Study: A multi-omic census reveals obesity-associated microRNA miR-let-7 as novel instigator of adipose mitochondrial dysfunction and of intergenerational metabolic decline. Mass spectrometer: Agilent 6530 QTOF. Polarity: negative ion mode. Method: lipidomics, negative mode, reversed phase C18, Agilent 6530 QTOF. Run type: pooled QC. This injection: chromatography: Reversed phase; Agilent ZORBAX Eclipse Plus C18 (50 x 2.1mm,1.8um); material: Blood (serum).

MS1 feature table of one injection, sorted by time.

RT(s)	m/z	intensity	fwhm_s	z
276	400.145	3.2e3	36	-
276	737.535	2.6e3	5	1
276	155.002	1.8e3	2	-
276	1330.064	1.7e3	4	1
276	269.092	1.6e3	5	-
276	521.379	1.5e3	8	-
276	297.076	1.4e3	4	-
276	819.542	1.1e3	6	1
277	155.027	1.1e3	9	-
277	1107.555	1.1e3	3	-
277	744.561	2.7e3	3	1
277	684.542	2.3e3	4	1
277	179.055	2.0e3	6	-
277	1025.554	1.7e3	5	1
277	774.541	1.6e3	5	-
277	325.181	1.2e3	12	-
278	305.214	2.9e3	32	-
278	776.584	2.2e3	9	-
278	798.539	1.8e3	8	1
278	1256.005	1.5e3	4	1
278	555.439	1.3e3	21	1
279	806.595	2.4e3	8	-
279	1588.113	1.4e3	4	1
279	311.169	1.3e3	15	-
279	288.021	1.3e3	6	-
280	1132.561	2.3e3	9	-
280	779.560	2.2e3	6	1
280	997.561	1.5e3	10	-
280	1021.530	1.5e3	7	1
280	754.544	1.4e3	7	1
280	455.106	1.3e3	14	-
280	991.554	1.1e3	8	1
280	983.524	1.7e3	5	1
281	1043.539	3.3e3	8	1
281	454.117	2.5e3	15	-
281	1021.523	1.4e3	6	-
282	1147.526	2.6e3	9	1
282	970.555	2.3e3	7	1
282	599.320	1.2e3	6	-
282	998.566	1.1e3	8	-
282	807.603	1.1e3	5	-
283	1051.561	1.8e3	8	1
283	874.554	1.6e3	10	-
283	764.545	3.2e3	6	1
283	777.553	2.6e3	6	1
284	1213.560	1.7e3	9	1
285	269.246	2.3e3	36	-
285	978.570	2.0e3	8	1
285	718.549	1.6e3	4	-
285	367.356	1.4e3	10	-
286	499.171	2.2e3	21	-
286	288.016	1.2e3	3	-
286	944.561	2.2e3	7	1
286	446.370	1.7e3	11	-
287	659.511	3.1e3	8	1
287	898.571	1.4e3	22	-
287	157.085	1.1e3	16	-
287	559.469	3.3e3	12	1
287	856.570	2.3e3	9	1
287	158.937	2.2e3	5	-
287	113.989	2.1e3	11	-
287	746.575	2.0e3	5	-
287	655.524	1.8e3	8	-
287	146.980	1.3e3	8	-
287	747.548	1.1e3	6	-
288	294.179	3.3e3	11	-
288	441.251	2.4e3	7	-
288	160.060	2.3e3	9	-
288	921.567	2.2e3	13	-
288	197.047	1.8e3	5	-
288	817.561	1.7e3	17	1
288	115.030	1.7e3	2	-
288	539.374	1.6e3	8	-
288	220.083	1.5e3	12	-
288	219.005	1.5e3	26	-
288	212.098	1.4e3	5	-
288	417.327	1.4e3	19	-
288	792.536	1.4e3	5	-
288	709.513	1.4e3	10	-
288	769.547	1.4e3	9	-
288	261.060	1.3e3	4	-
288	337.301	1.2e3	2	-
288	490.279	1.2e3	21	-
288	902.577	1.2e3	6	-
288	224.027	3.2e3	6	-
288	363.249	2.7e3	14	-
288	373.201	2.6e3	7	-
288	128.034	2.2e3	6	-
288	161.046	2.0e3	7	-
288	339.197	2.0e3	9	-
288	378.098	1.9e3	6	-
288	382.136	1.9e3	4	-
288	502.375	1.7e3	6	-
288	545.410	1.6e3	6	-
288	105.017	1.6e3	7	-
288	101.933	1.6e3	10	-
288	297.145	1.5e3	5	-
288	875.563	1.4e3	18	-
288	533.375	1.4e3	3	-
288	583.384	1.3e3	6	-
